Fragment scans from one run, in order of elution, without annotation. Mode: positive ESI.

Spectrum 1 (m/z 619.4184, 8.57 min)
Peak m/z     int
87.0474      21
99.0852      41
115.0764     21
117.0961     100
133.0907     45
137.1115     22
157.1256     19
175.1354     51
177.1135     23
233.1781     29
255.1600     19
299.1483     29
313.2010     28
331.2138     20
389.2502     34
433.2778     21
447.2974     67
455.2734     28
477.3152     20
505.3321     36
561.3719     34
563.3755     18
583.9081     18
597.3460     22
616.0591     39
616.4020     21
617.4072     23

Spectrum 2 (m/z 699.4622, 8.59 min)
Peak m/z     int
87.0530      2
99.0861      2
115.0803     2
117.0592     2
117.0953     7
133.0905     3
157.1080     3
157.1241     3
175.1367     4
176.1405     1
177.1157     1
186.1273     2
233.1761     3
306.2858     1
313.1999     2
389.2224     2
389.2546     3
447.2633     2
447.2919     2
487.3210     1
505.3050     3
563.3574     2
621.3922     2
639.4122     1
639.7697     2
640.1019     2
644.0905     1
670.4587     2
670.9601     2
671.4573     2
679.4357     2
696.4423     2
697.0974     2
697.4282     4
699.4626     100

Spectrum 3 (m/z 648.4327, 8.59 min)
Peak m/z     int
87.0489      5
117.0948     12
118.0985     4
131.0734     6
175.1358     9
233.1805     10
331.2041     3
337.2401     5
389.2601     8
390.2550     3
391.2387     4
445.2798     4
447.2948     7
448.3009     5
505.3338     7
506.3459     4
545.3702     3
563.3776     8
564.3798     4
577.3612     4
590.7191     10
591.0610     5
591.4018     4
612.4169     20
612.9218     21
613.4219     8
644.7438     4
645.0787     21
645.4066     8
645.4686     10
645.7335     4
646.4086     4
646.4826     6
648.4294     100

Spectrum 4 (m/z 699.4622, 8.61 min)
Peak m/z     int
81.0366      1
87.0501      1
89.0647      1
99.0843      2
115.0789     1
117.0587     2
117.0956     6
157.1064     2
157.1297     2
166.0935     1
175.1379     4
186.1267     2
233.1783     3
255.1592     1
291.2167     1
313.2026     2
331.2120     2
371.2414     1
389.2154     2
389.2520     2
447.2570     2
447.2903     3
448.2637     1
505.2996     3
505.3397     2
506.2992     1
563.3437     3
621.3904     3
622.3869     1
640.0854     1
670.4570     3
670.9707     2
679.4225     2
680.4299     1
697.4469     1
699.4612     100

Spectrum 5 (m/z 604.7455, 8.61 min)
Peak m/z     int
99.0837      34
115.0792     26
117.0940     92
133.0900     100
157.1260     23
175.1364     59
186.1283     29
233.1791     61
239.1401     24
255.1628     38
313.2004     49
331.2131     41
371.2452     25
389.2554     82
391.2400     23
393.2112     22
429.2857     22
433.2524     37
433.7668     27
437.2404     44
447.2986     56
491.3081     26
505.3364     68
549.3635     28
553.3248     56
563.3798     32
601.4064     31
601.7264     43

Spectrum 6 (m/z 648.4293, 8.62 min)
Peak m/z     int
81.0370      3
89.0663      3
99.0864      4
117.0955     10
135.1051     3
157.1313     4
175.1385     8
177.1152     4
313.1992     5
331.2147     5
371.2507     3
389.2538     7
403.2375     3
445.2766     3
447.2986     7
461.2785     4
505.3248     4
563.3756     4
590.7228     4
591.0630     4
591.3942     4
612.4165     28
612.9210     15
613.4216     8
613.9187     3
615.3911     3
621.4221     3
635.4153     4
644.7460     8
645.0775     21
645.4117     23
645.4754     11
645.7487     14
646.0797     8
646.4012     4
648.4277     100

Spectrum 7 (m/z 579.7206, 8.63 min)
Peak m/z     int
87.0500      11
99.0859      7
115.0794     9
117.0958     40
118.0981     6
133.0906     13
157.1266     15
175.1374     9
313.2031     9
331.2122     11
363.1676     10
371.2445     11
389.2566     15
390.2554     8
393.2154     7
421.2064     14
447.2948     18
487.3199     7
505.3365     12
506.3352     11
541.3370     7
552.3496     7
563.3728     6
567.3370     8
576.7095     99
577.0475     100
577.3817     66
577.7138     18
578.0485     13

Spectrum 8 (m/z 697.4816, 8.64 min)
Peak m/z     int
87.0496      19
99.0849      44
115.0789     21
117.0588     54
117.0963     100
157.1075     18
157.1255     38
175.1011     23
175.1361     59
177.1171     17
186.1272     25
233.1779     36
255.1631     17
313.2001     32
331.1772     25
331.2103     28
377.2118     16
389.2155     51
389.2482     54
390.2618     20
447.2587     48
447.2896     37
448.2660     16
505.3029     35
563.3414     27
564.3460     18
621.3841     34
639.4270     16
639.7666     24
661.4565     21
670.4590     51
670.9604     38
679.4246     53
680.4344     15

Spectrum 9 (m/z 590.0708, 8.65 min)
Peak m/z     int
59.0559      17
99.0858      25
115.0806     29
117.0956     52
157.1303     19
175.1363     41
177.1145     19
233.1797     29
313.1983     43
331.2144     32
371.2354     26
389.2509     77
393.2112     42
411.2465     37
440.2713     23
440.7727     16
447.2919     100
448.3070     19
498.3110     21
505.3388     52
509.2917     29
527.3304     27
545.3752     23
563.3802     26
567.3361     37
585.3782     19
586.7139     24
587.3836     21
587.5636     19

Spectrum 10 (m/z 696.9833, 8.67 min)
Peak m/z     int
87.0477      17
108.0899     19
115.0808     30
117.0604     42
117.0951     100
133.0878     18
137.1119     27
144.0809     17
157.1238     19
175.1365     85
177.1211     27
186.1293     20
233.1782     49
313.1986     24
331.2103     37
371.2406     21
389.2144     44
389.2531     45
447.2598     47
447.2920     34
505.2973     42
505.3342     28
563.3446     21
563.3745     20
621.3919     29
622.3884     24
639.4296     34
639.7632     21
670.4631     44
670.9650     45
671.4666     20
679.4338     43
693.4758     68
693.7647     18
693.9758     39
694.4716     18

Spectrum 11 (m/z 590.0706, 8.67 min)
Peak m/z     int
89.0660      29
99.0869      32
115.0804     38
117.0954     72
133.0861     29
144.0802     26
175.1367     76
313.2004     66
331.2048     26
389.2534     86
393.2084     45
411.2491     42
440.2711     57
447.2910     100
451.2585     48
498.8122     28
505.3313     59
509.3057     28
527.3232     31
556.3542     24
563.3737     56
567.3356     46
586.7159     36
587.0422     28
587.3929     35

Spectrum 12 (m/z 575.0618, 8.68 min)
Peak m/z     int
89.0641      25
99.0832      37
117.0950     63
133.0919     26
157.1264     27
175.1370     85
177.1186     32
233.1775     48
313.1976     41
331.2047     28
349.1849     54
350.1901     31
371.2436     39
389.2450     100
390.2537     26
407.2233     37
447.2894     92
465.2686     30
505.3361     71
534.3353     29
563.3793     85
564.3780     25
571.7010     37
572.0420     61
572.7072     30
573.3610     35
573.3998     40

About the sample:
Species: Mus musculus
Instrument: impact
Sample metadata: material: feces; method: LC-MS C18 positive ESI, maXis Impact; treatment: Trypanosoma cruzi infection (CL+Luc); infection phase: post; health: Chagas disease (infected); time: day 49 post-infection; latitude and longitude as deposited: 32.84 N, 117.26 W; extract: 50% methanol
